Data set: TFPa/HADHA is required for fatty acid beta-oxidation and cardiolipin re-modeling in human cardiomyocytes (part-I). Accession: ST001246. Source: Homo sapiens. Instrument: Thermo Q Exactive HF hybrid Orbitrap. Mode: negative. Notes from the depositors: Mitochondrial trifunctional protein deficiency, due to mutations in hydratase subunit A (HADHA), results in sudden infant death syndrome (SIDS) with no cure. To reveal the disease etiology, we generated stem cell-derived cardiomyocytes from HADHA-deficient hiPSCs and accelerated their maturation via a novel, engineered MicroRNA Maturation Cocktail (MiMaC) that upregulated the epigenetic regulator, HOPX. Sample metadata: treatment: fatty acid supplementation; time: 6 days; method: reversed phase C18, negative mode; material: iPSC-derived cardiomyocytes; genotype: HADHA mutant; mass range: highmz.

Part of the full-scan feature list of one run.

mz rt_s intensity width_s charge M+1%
1477.281 515 3.0e4 3 2 142
1731.961 515 3.0e4 1 - -
1720.942 515 2.8e4 1 1 101
1696.921 515 2.8e4 2 - -
1626.011 515 2.8e4 2 - -
1497.752 515 2.6e4 2 - -
1738.972 515 2.4e4 2 - -
1419.929 515 2.4e4 6 - -
1779.952 515 2.4e4 1 - -
1745.954 515 2.4e4 1 1 83
1484.002 515 2.3e4 1 1 85
1708.939 515 2.2e4 1 - -
1713.944 515 1.9e4 1 - -
1371.933 515 1.9e4 3 - -
1222.910 515 1.7e4 3 - -
1683.969 515 3.4e4 4 - -
1592.933 515 2.9e4 2 - -
1597.906 515 2.2e4 5 1 121
1765.940 515 2.0e4 1 - -
1549.925 515 3.4e4 4 - -
1669.943 516 2.5e4 5 - -
1681.951 516 2.7e4 2 - -
1729.974 516 2.7e4 4 1 102
1724.944 516 2.5e4 1 - -
1702.915 516 2.0e4 2 - -
1457.987 516 1.1e5 6 1 93
1664.970 516 6.6e4 5 - -
1633.936 516 3.6e4 8 - -
1625.011 516 3.5e4 4 - -
1631.929 516 2.8e4 5 - -
1687.972 516 2.2e4 2 - -
1476.278 516 2.1e4 2 - -
1760.953 516 1.8e4 2 - -
1528.945 516 1.6e4 2 - -
1747.960 516 1.5e4 3 - -
1663.994 516 6.7e4 3 - -
1477.177 516 4.5e4 6 1 40
1666.954 516 3.2e4 6 - -
1720.942 516 2.9e4 1 - -
1737.964 516 2.6e4 2 - -
1543.958 516 2.4e4 6 - -
1715.942 516 2.3e4 2 - -
1732.956 516 1.9e4 4 - -
1587.965 516 1.9e4 3 - -
1604.953 516 3.2e4 3 1 76
1659.939 516 3.0e4 4 - -
1767.942 516 1.6e4 4 - -
1693.932 517 2.0e4 3 - -
1279.999 517 1.9e4 3 - -
1588.963 517 1.6e4 3 - -
1268.853 517 2.8e4 4 1 72
1686.942 517 2.8e4 3 - -
1720.945 517 2.0e4 2 - -
1759.957 517 1.8e4 3 - -
1563.979 517 2.5e4 5 - -
1517.922 517 2.2e4 4 - -
1741.944 517 2.1e4 2 - -
1607.991 517 2.1e4 1 - -
1699.893 517 2.1e4 4 - -
1707.929 517 1.8e4 3 - -
1742.925 517 1.7e4 1 - -
1725.941 517 1.6e4 1 - -
1768.957 517 1.6e4 2 - -
1620.935 517 1.5e4 1 - -
1616.895 518 3.4e4 3 - -
1695.912 518 2.1e4 3 - -
1739.958 518 1.6e4 2 - -
1670.942 518 1.6e4 1 - -
1348.937 518 2.3e4 7 - -
1518.926 519 1.7e4 4 - -
1560.374 519 9.6e4 3 1 137
1534.356 519 9.3e4 3 1 132
1533.355 519 5.5e4 4 - -
1543.383 519 5.4e4 4 1 149
1347.933 519 2.7e4 7 - -
1544.945 519 2.4e4 5 - -
1481.991 519 1.6e4 1 - -
1375.957 520 5.6e4 8 - -
1407.973 520 5.0e4 6 1 83
1624.936 520 1.6e4 4 - -
1455.972 520 2.6e4 5 - -
1485.979 521 7.3e4 6 1 91
1591.988 521 3.6e4 4 1 105
1681.986 521 2.9e4 5 1 98
1627.982 521 2.8e4 4 - -
1673.989 521 2.6e4 4 1 95
1603.944 521 2.1e4 5 - -
1629.992 521 2.1e4 3 - -
1502.237 521 1.7e4 4 1 85
1606.003 521 1.1e5 5 1 102
1608.978 521 9.7e4 5 1 75
1545.977 521 5.5e4 6 1 88
1395.931 521 4.8e4 8 1 94
1586.981 521 4.5e4 5 1 74
1688.005 521 3.7e4 4 1 101
1456.976 521 2.5e4 4 - -
1294.870 521 2.2e4 9 1 74
1668.947 521 2.2e4 7 - -
1703.971 521 2.0e4 3 - -
1376.959 521 1.9e4 8 1 35
1501.787 521 1.7e4 4 1 95
1691.982 521 1.5e4 4 - -
1433.987 522 7.0e4 6 1 92
1599.985 522 4.6e4 7 - -
1667.947 522 2.9e4 10 - -
1443.931 522 2.2e4 6 1 117
1479.903 522 2.1e4 4 1 116
1604.929 522 1.9e4 3 - -
1488.990 522 1.5e4 7 - -
1296.886 523 6.2e4 6 - -
1628.990 523 2.7e4 5 - -
1690.981 523 2.1e4 4 - -
1551.929 523 2.3e4 3 - -
1505.921 524 1.1e5 4 1 93
1611.976 524 6.0e4 5 1 76
1270.868 524 3.6e4 7 1 97
1564.877 524 1.9e4 3 1 87
1741.948 524 1.5e4 3 1 58
1588.925 524 3.6e4 3 - -
1633.960 524 3.1e4 2 - -
1409.981 524 3.1e4 7 - -
1685.941 524 1.6e4 2 1 81
1618.933 525 2.9e4 2 - -
1644.939 525 2.8e4 3 - -
1562.969 525 2.1e4 3 - -
1575.924 525 2.5e4 1 - -
1620.938 525 1.9e4 2 - -
1591.893 525 5.2e4 2 - -
1587.925 525 3.1e4 2 - -
1673.910 525 2.0e4 3 - -
1515.950 525 6.8e4 5 1 87
1510.950 525 6.0e4 4 - -
1605.958 525 4.2e4 2 - -
1310.860 525 3.7e4 4 - -
1427.193 525 3.2e4 2 - -
1528.924 525 3.1e4 7 - -
1509.927 525 3.1e4 4 - -
1647.957 525 2.3e4 3 - -
1658.934 525 2.3e4 2 - -
1735.949 525 1.7e4 2 - -
1548.909 525 2.9e4 6 - -
1662.974 525 2.8e4 3 - -
1695.947 526 2.6e4 5 1 100
1675.891 526 2.0e4 2 - -
1613.937 526 1.1e5 7 - -
1590.901 526 5.5e4 4 1 104
1597.957 526 4.7e4 6 1 79
1575.910 526 4.3e4 4 1 65
1435.998 526 4.0e4 7 - -
1629.922 526 3.0e4 1 - -
1672.922 526 2.6e4 3 - -
1323.901 526 2.3e4 4 - -
1470.952 526 9.9e4 6 - -
1617.928 526 8.8e4 9 - -
1552.952 526 8.2e4 2 - -
1554.935 526 7.1e4 8 - -
1639.984 526 7.0e4 2 - -
1511.956 526 5.4e4 4 1 67
1634.959 526 4.5e4 5 - -
1285.848 526 4.3e4 3 - -
1720.984 526 4.2e4 2 - -
1646.947 526 3.4e4 5 - -
1311.869 526 3.3e4 3 - -
1410.989 526 3.2e4 3 - -
1426.777 526 3.1e4 3 - -
1569.940 526 5.0e4 2 - -
1379.988 526 3.4e4 3 - -
1322.903 526 2.4e4 5 - -
1530.040 527 1.1e5 4 - -
1284.848 527 7.0e4 4 - -
1514.974 527 4.7e4 2 - -
1607.934 527 3.5e4 3 1 110
1426.373 527 3.1e4 3 - -
1491.944 527 7.2e4 4 - -
1410.365 527 6.1e4 3 1 92
1609.945 527 4.7e4 5 - -
1409.360 527 4.3e4 3 - -
1691.943 527 3.7e4 2 1 43
1655.954 527 5.5e4 3 - -
1570.943 527 4.3e4 1 - -
1636.941 527 3.8e4 2 - -
1425.381 527 3.8e4 3 - -
1458.468 527 3.4e4 1 - -
1722.968 527 2.5e4 1 - -
1552.933 528 8.3e4 3 - -
1614.942 528 1.0e5 8 - -
1454.218 528 9.7e4 6 - -
1452.273 528 8.1e4 5 2 231
1472.470 528 7.8e4 4 - -
1600.012 528 7.6e4 7 - -
1574.913 528 7.0e4 5 - -
1451.720 528 6.9e4 6 - -
1563.958 528 5.0e4 2 - -
1654.951 528 4.8e4 7 - -
1526.919 528 4.6e4 2 - -
1436.983 528 4.5e4 3 - -
1517.961 528 3.8e4 10 - -
1713.959 528 3.6e4 1 1 91
1222.910 528 3.6e4 1 - -
1619.939 528 5.7e4 10 - -
1592.902 528 5.2e4 6 - -
1660.964 528 4.2e4 2 - -
1224.914 528 1.9e4 2 - -
1471.475 529 9.4e4 5 - -
1656.949 529 4.1e4 2 - -
1453.830 529 6.3e4 6 - -
1516.959 529 6.2e4 4 - -
1527.920 529 5.5e4 6 - -
1593.924 529 4.5e4 5 - -
1610.939 529 4.2e4 2 - -
1569.943 529 5.0e4 2 - -
1607.926 529 5.0e4 1 - -
1713.958 529 3.7e4 2 - -
1452.332 529 3.6e4 3 - -
1535.941 530 1.2e5 7 - -
1615.941 530 1.1e5 8 - -
1553.926 530 9.2e4 7 - -
1601.010 530 8.0e4 2 - -
1513.971 530 6.3e4 4 - -
1296.887 530 6.2e4 6 - -
1591.894 530 6.1e4 5 - -
1544.977 530 5.5e4 6 - -
1653.948 530 5.0e4 1 - -
1660.965 530 4.4e4 1 - -
1483.994 530 3.2e4 1 2 114
1454.176 530 7.0e4 5 - -
1589.897 530 5.2e4 8 - -
1594.940 530 3.6e4 5 - -
1547.910 530 2.2e4 3 - -
1538.978 530 1.0e5 6 - -
1616.915 530 9.6e4 3 - -
1571.950 530 8.9e4 6 1 77
1633.970 530 7.6e4 7 - -
1618.947 530 6.9e4 4 - -
1699.943 530 5.6e4 3 1 74
1475.198 530 4.2e4 2 - -
1645.945 530 4.0e4 3 - -
1597.966 530 3.9e4 6 - -
1492.947 530 3.4e4 2 - -
1691.941 530 3.2e4 2 1 87
1606.978 530 3.0e4 2 - -
1458.011 530 1.2e5 6 1 52
1640.958 530 8.5e4 9 - -
1567.950 530 6.2e4 2 - -
1297.890 530 5.9e4 3 - -
1650.987 530 4.7e4 6 - -
1474.471 530 2.9e4 5 - -
1705.973 530 5.2e4 2 1 108
1635.946 530 5.0e4 3 - -
1573.909 530 4.9e4 2 - -
1661.964 530 4.0e4 5 - -
1602.015 530 3.7e4 4 - -
1484.986 530 3.5e4 3 - -
1223.912 530 3.3e4 2 - -
1700.934 531 2.4e4 5 - -
1707.960 531 2.6e4 4 - -
1485.479 531 2.0e4 2 - -
1224.915 531 1.9e4 3 - -
1641.955 531 7.4e4 5 - -
1484.015 531 2.8e4 2 - -
1540.980 531 2.2e4 3 - -
1693.936 531 2.2e4 2 - -
1271.876 531 2.1e4 3 - -
1741.955 531 2.0e4 1 - -
1626.965 531 2.0e4 1 - -
1671.925 531 2.0e4 2 1 97
1736.962 531 1.8e4 3 - -
1387.963 531 1.7e4 1 - -
1662.948 532 3.1e4 4 - -
1721.966 532 3.0e4 3 1 119
1278.979 532 2.6e4 1 - -
1743.958 532 2.6e4 1 - -
1595.933 532 2.2e4 3 - -
1708.952 532 2.2e4 1 - -
1668.974 532 2.1e4 1 - -
1568.985 532 7.3e4 6 - -
1657.984 532 5.4e4 5 - -
1642.941 532 4.7e4 6 1 109
1659.974 532 4.6e4 5 - -
1587.982 532 3.1e4 4 - -
1680.973 532 2.6e4 5 - -
1739.973 532 2.3e4 3 - -
1545.976 532 2.2e4 1 - -
1735.954 532 1.9e4 3 - -
1604.984 532 4.3e4 6 - -
1279.989 532 3.5e4 5 1 53
1697.926 532 2.3e4 2 - -
1742.958 532 2.0e4 3 - -
1683.938 532 2.0e4 1 - -
1601.928 532 2.0e4 2 - -
1717.941 532 1.9e4 2 - -
1753.940 532 1.7e4 2 - -
1596.947 532 1.7e4 3 - -
1685.978 532 1.7e4 4 - -
1620.936 533 2.2e4 3 - -
1627.026 533 1.8e4 2 - -
1599.914 533 1.6e4 1 - -
1595.956 533 1.6e4 2 - -
1433.987 533 1.1e5 4 1 84
1521.976 533 8.6e4 6 1 89
1664.007 533 7.8e4 5 1 86
1567.983 533 7.6e4 5 - -
1562.983 533 7.5e4 6 1 99
1575.987 533 7.5e4 6 - -
1413.980 533 6.2e4 6 1 93
1483.025 533 5.7e4 4 - -
1658.990 533 4.7e4 5 - -
1644.946 533 4.4e4 6 - -
1603.977 533 4.2e4 6 - -
1569.989 533 4.2e4 2 - -
1552.938 533 3.1e4 2 - -
1605.987 533 2.7e4 3 - -
1651.990 533 2.3e4 4 1 64
1486.021 533 2.2e4 8 1 90
1692.961 533 2.0e4 1 - -
1688.967 533 1.9e4 2 - -
1602.936 533 1.8e4 2 - -
1761.961 533 1.8e4 4 - -
1717.959 533 1.8e4 2 1 95
1373.949 533 1.7e4 3 - -
1540.996 533 1.7e4 1 - -
1480.240 533 1.6e4 3 - -
1618.915 533 3.1e4 2 1 82
1246.870 533 1.6e4 2 - -
1576.987 534 7.6e4 6 - -
1667.978 534 3.0e4 4 - -
1479.192 534 2.2e4 4 - -
1681.962 534 2.0e4 3 1 83
1779.955 534 1.9e4 4 - -
1565.993 534 1.7e4 1 - -
1726.962 534 1.7e4 5 - -
1686.989 534 1.7e4 2 1 89
1732.990 534 1.7e4 3 - -
1477.790 534 2.6e4 1 - -
1669.957 534 2.2e4 2 - -
1748.979 534 1.8e4 1 - -
1746.004 534 1.8e4 3 1 82
1482.991 535 4.8e4 3 1 75
1649.984 535 4.4e4 4 - -
1666.013 535 3.8e4 3 - -
1666.983 535 3.4e4 5 - -
1456.974 535 3.1e4 1 - -
1725.966 535 1.9e4 2 - -
1731.986 535 1.7e4 3 - -
1443.008 535 2.3e4 6 - -
1322.901 535 1.6e4 6 1 79
1442.005 536 6.0e4 6 - -
1487.023 537 1.7e4 6 - -
1638.394 538 8.4e4 3 - -
1618.406 538 4.4e4 3 - -
1640.393 538 2.9e4 3 - -
1622.402 538 2.4e4 3 - -
1547.995 538 1.7e4 6 - -
1466.016 538 1.1e5 6 1 97
1634.395 538 6.4e4 3 1 148
1608.377 538 5.9e4 3 1 137
1409.989 538 4.9e4 5 1 90
1487.998 538 4.1e4 5 1 100
1457.989 538 2.0e4 7 - -
1431.971 538 1.8e4 4 1 82
1639.394 538 5.1e4 3 - -
1619.405 538 5.1e4 3 1 91
1607.376 538 3.5e4 3 - -
1608.023 538 3.4e4 6 1 102
1349.951 538 3.3e4 6 - -
1617.407 538 2.8e4 3 - -
1641.393 538 1.7e4 3 1 45
1481.999 539 2.5e4 2 - -
1610.995 539 3.1e4 7 1 84
1350.954 540 2.4e4 6 - -
1690.021 541 1.6e4 3 - -
1378.977 542 1.6e4 7 - -
1532.058 542 2.9e4 5 - -
1437.009 543 5.1e4 10 - -
1553.037 543 2.6e4 3 - -
1376.970 543 1.1e5 8 1 48
1397.948 543 4.4e4 8 1 81
1412.001 543 2.6e4 10 1 80
1405.997 543 2.3e4 5 1 19
1458.991 543 1.8e4 7 - -
1482.921 544 1.6e4 5 1 88
1531.049 544 8.7e4 7 - -
1404.992 544 8.4e4 5 - -
1607.972 544 2.3e4 5 - -
1553.014 544 2.3e4 1 - -
1552.032 545 2.7e4 5 - -
1481.919 545 1.8e4 5 - -
1530.044 546 1.1e5 8 - -
1531.971 546 1.0e5 4 - -
1508.940 546 8.5e4 5 1 73
1472.965 546 6.0e4 7 - -
1299.906 546 5.0e4 10 - -
1613.994 546 4.9e4 5 1 70
1517.965 546 4.5e4 6 1 79
1512.968 546 3.8e4 6 1 74
1599.970 546 3.2e4 7 1 77
1608.978 546 2.4e4 4 - -
1433.015 546 2.3e4 4 - -
1589.943 546 2.2e4 5 - -
1627.993 546 2.1e4 1 - -
